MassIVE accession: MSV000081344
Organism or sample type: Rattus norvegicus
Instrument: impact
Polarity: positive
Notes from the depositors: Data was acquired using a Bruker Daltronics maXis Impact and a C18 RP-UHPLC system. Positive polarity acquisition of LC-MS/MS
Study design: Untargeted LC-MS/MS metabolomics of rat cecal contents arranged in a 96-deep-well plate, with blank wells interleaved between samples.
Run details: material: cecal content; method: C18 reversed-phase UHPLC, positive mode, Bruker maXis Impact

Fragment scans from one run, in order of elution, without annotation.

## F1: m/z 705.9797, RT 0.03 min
strong (>30%): 602.025 644.011 705.984
medium (5-30%): 622.024 645.010 685.979
weak (<5%): 540.009 601.934

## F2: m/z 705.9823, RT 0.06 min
strong (>30%): 644.010 705.981
medium (5-30%): 518.006 602.024 622.038 645.014 685.975
weak (<5%): 603.041

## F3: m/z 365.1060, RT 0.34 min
strong (>30%): 365.106
medium (5-30%): 90.976 158.967 160.035 162.050 169.987 203.053 214.008 226.952 229.981
weak (<5%): 120.006 219.081 220.060

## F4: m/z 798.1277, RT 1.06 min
strong (>30%): 160.076
medium (5-30%): 161.079 177.103 622.027
weak (<5%): 178.110 623.028

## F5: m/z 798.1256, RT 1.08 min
strong (>30%): 160.077
medium (5-30%): 161.081 177.102 622.028
weak (<5%): 178.107 623.027

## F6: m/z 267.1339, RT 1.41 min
strong (>30%): 137.047
medium (5-30%): 120.082 152.058
weak (<5%): 84.079 110.075 121.078 135.028 153.025 153.042

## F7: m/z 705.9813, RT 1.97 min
strong (>30%): 602.020 644.012 705.981
medium (5-30%): 603.027 645.013
weak (<5%): 643.920 685.989

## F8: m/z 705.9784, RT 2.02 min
strong (>30%): 644.008 705.981
medium (5-30%): 582.015 602.023 622.034 645.018 685.984
weak (<5%): 646.011 657.970

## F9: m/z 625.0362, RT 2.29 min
strong (>30%): 622.029
medium (5-30%): 540.006 623.032
weak (<5%): 475.993 477.989 558.016

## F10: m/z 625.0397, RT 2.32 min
strong (>30%): 622.030
medium (5-30%): 540.006 623.032
weak (<5%): 475.993 477.990 558.015

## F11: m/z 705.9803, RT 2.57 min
strong (>30%): 644.012 705.982
medium (5-30%): 602.024 603.027 622.026 645.022
weak (<5%): 643.939 646.015

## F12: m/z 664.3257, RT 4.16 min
strong (>30%): 173.129 520.277
medium (5-30%): 129.103 136.076 174.132 201.124 217.082 226.156 245.078 277.119 316.151 328.115 346.125 355.198 423.224 491.180 521.281 619.346
weak (<5%): 128.107 227.159 237.125 265.120

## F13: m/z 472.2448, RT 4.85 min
strong (>30%): 180.103
medium (5-30%): 124.075 166.086 168.066 181.106 303.171 304.173 347.161 348.167 472.244
weak (<5%): 86.097 120.081 122.071 129.101 136.076 156.075 179.097 187.112 201.123 249.128 345.148 470.262

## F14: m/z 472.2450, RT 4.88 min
strong (>30%): 180.102
medium (5-30%): 168.067 181.105 303.172 304.174 345.143 347.159
weak (<5%): 70.066 86.096 120.082 122.070 136.077 199.183 229.153 313.147 351.187 369.190 451.165 469.260 469.306

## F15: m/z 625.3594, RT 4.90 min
strong (>30%): 622.029
medium (5-30%): 540.006 623.033
weak (<5%): 393.972 455.988 468.250 475.993 477.990 541.008 558.017 593.334

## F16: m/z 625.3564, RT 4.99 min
strong (>30%): 622.030
medium (5-30%): 540.007 623.032
weak (<5%): 393.970 475.993 477.991 541.008 558.016

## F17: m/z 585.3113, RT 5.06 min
strong (>30%): 157.062
medium (5-30%): 129.103 158.065 194.047 203.052 227.140 231.031 249.041 319.118 344.075 369.072 377.188 387.084 414.155 439.152 440.151 440.245 457.161 509.225 527.241 528.243
weak (<5%): 458.160

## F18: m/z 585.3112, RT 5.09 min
strong (>30%): 157.062 439.152
medium (5-30%): 120.081 158.066 180.103 194.047 227.140 231.030 249.040 264.970 319.121 353.052 369.073 387.082 414.155 440.152 457.161 458.163 509.229 527.240 528.240
weak (<5%): 129.103

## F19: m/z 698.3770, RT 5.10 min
strong (>30%): 157.062 227.140 439.152 457.161 527.240
medium (5-30%): 158.065 194.046 228.143 245.151 319.119 342.152 368.186 369.073 377.191 377.693 387.083 440.154 458.165 509.229 510.234 528.242
weak (<5%): 414.154

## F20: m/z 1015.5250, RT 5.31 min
strong (>30%): 317.151 439.261 457.271
medium (5-30%): 274.145 289.115 292.154 299.141 318.154 335.161 339.131 371.259 389.269 414.265 440.265 458.272
weak (<5%): 256.136 293.156 321.122 390.275 432.277 459.275 461.242

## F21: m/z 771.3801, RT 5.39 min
strong (>30%): 274.146 292.154 317.151 371.259 389.268 414.267 439.262 457.273
medium (5-30%): 129.102 217.076 256.134 267.133 275.147 293.145 299.140 318.159 335.161 390.273 432.271 440.263 458.270 527.339

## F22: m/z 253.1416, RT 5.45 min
strong (>30%): 97.028 157.062
medium (5-30%): 114.055 129.067 169.031 249.045

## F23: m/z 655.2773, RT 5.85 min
strong (>30%): 655.277
weak (<5%): 236.130 596.275

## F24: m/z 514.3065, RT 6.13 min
strong (>30%): 180.102 349.143 367.155 449.259
medium (5-30%): 95.087 181.105 224.061 242.070 318.160 331.132 365.141 368.158 413.241 431.251 450.265 465.254 466.256 467.267 495.260
weak (<5%): 126.091 347.128 456.220

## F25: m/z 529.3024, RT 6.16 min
strong (>30%): 404.218
medium (5-30%): 140.068 180.104 303.171 334.139 405.223 527.333
weak (<5%): 124.074 181.101 335.146 404.158 406.224 411.200 429.207 447.218

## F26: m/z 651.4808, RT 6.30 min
strong (>30%): 337.235
medium (5-30%): 335.221 338.238 339.248
weak (<5%): 340.245 357.281

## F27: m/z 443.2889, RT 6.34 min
strong (>30%): 443.290
medium (5-30%): 121.104 147.119 159.118 291.216
weak (<5%): 135.119 153.099 189.160 203.182 241.197 357.274 425.340

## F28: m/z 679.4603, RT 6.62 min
strong (>30%): 679.459
medium (5-30%): 622.033

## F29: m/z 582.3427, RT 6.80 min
strong (>30%): 146.060 174.056 192.067 355.262
medium (5-30%): 147.065 159.118 175.060 213.166 337.256 356.271 449.252 561.314 579.339
weak (<5%): 128.051 147.118 227.181 245.150 357.272 562.324 563.353

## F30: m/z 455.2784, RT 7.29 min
strong (>30%): 155.011
medium (5-30%): 98.984 173.020 201.161 313.273 355.213
weak (<5%): 95.086 145.101 149.094 149.134 156.014 159.118 175.148 177.162 187.149 199.150 215.181 229.050 233.149 247.173 314.277 439.315

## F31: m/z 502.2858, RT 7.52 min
strong (>30%): 433.263 451.273
medium (5-30%): 415.254 434.269 452.277
weak (<5%): 397.244 398.246 416.253 435.266 453.278 455.264 469.280

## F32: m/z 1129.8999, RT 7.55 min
strong (>30%): 359.295
medium (5-30%): 323.276 341.284 360.298
weak (<5%): 149.134 163.151 169.124 177.166 205.160 205.196 209.157 237.186 249.186 342.290 361.302

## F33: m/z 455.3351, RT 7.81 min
strong (>30%): 455.337
medium (5-30%): 115.036
weak (<5%): 80.948 98.983 107.086 109.100 149.130 155.011 199.137 339.222 449.258

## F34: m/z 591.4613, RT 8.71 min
strong (>30%): 591.459
medium (5-30%): 293.210 321.240
weak (<5%): 294.212 322.243 589.368 589.433

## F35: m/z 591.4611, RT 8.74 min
strong (>30%): 591.460
medium (5-30%): 293.212 321.242
weak (<5%): 294.213 322.245 575.524 588.540 589.427

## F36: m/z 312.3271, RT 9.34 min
strong (>30%): 312.327
medium (5-30%): 88.076

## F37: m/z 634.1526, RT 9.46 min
strong (>30%): 223.065 224.062 225.061 287.005 299.062 301.059 356.071 357.069 358.071 373.099 634.150
medium (5-30%): 226.053 300.071 302.061 355.073 359.028 360.034 361.031 362.031 374.101 431.092 631.458

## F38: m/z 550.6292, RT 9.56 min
strong (>30%): 550.629
weak (<5%): 223.065 547.461

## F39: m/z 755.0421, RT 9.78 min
strong (>30%): 184.074
medium (5-30%): 117.092 175.134

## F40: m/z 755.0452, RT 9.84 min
strong (>30%): 184.074
medium (5-30%): 117.092 146.985 233.176 505.326

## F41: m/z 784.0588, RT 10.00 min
strong (>30%): 184.074
weak (<5%): 185.076 603.534

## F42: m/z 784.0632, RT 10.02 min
strong (>30%): 184.074
medium (5-30%): 603.537
weak (<5%): 175.134

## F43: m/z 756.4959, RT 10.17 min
strong (>30%): 184.073 756.493
medium (5-30%): 87.044 203.127

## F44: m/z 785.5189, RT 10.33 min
strong (>30%): 184.074
medium (5-30%): 87.044 603.539 605.549 785.516
weak (<5%): 86.097 124.999 146.985 185.077 200.121

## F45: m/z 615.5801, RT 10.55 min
strong (>30%): 615.584

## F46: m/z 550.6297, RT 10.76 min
strong (>30%): 550.630
weak (<5%): 107.966 115.964

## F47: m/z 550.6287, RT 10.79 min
strong (>30%): 550.631
weak (<5%): 298.348

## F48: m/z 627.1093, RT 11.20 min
strong (>30%): 90.977 223.067 355.071 624.034
medium (5-30%): 99.079 117.092 158.966 226.952 285.009 299.060 300.061 313.201 389.242 409.271 621.415 625.031

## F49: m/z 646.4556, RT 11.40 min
strong (>30%): 158.966 218.922 389.250 563.365 621.433

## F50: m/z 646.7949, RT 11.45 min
strong (>30%): 87.044 117.091 158.964 175.133 186.126 331.209 380.249 389.257 409.273 409.769 447.291 505.326 563.377

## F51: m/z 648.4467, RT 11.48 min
strong (>30%): 648.444
medium (5-30%): 158.964 175.134 186.126 226.949 233.170 389.251 438.289 496.334 621.418
weak (<5%): 313.205 409.264 467.309 563.379 646.417

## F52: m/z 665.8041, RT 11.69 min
strong (>30%): 283.264 311.296
medium (5-30%): 226.952 284.267 312.299
weak (<5%): 158.965 663.438

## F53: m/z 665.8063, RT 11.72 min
strong (>30%): 283.265 311.295
medium (5-30%): 226.953 284.269 312.299
weak (<5%): 90.978

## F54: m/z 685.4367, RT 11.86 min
strong (>30%): 685.436
medium (5-30%): 158.964 226.952 283.265 297.280 311.296 682.641 682.811 683.626
weak (<5%): 90.979 298.289 312.302 667.463

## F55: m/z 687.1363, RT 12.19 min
strong (>30%): 687.135
medium (5-30%): 87.044 158.966 216.924 226.953 297.281 298.280 447.290 683.643 685.436

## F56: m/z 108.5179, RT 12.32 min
strong (>30%): 57.936 72.938 87.003 90.947 97.011 99.948 102.957 106.016
medium (5-30%): 96.012 101.947

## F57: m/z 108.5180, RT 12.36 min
strong (>30%): 90.947 99.947
medium (5-30%): 57.937 72.938 87.004 88.004 96.010 97.011 97.953 100.947 101.948 106.014
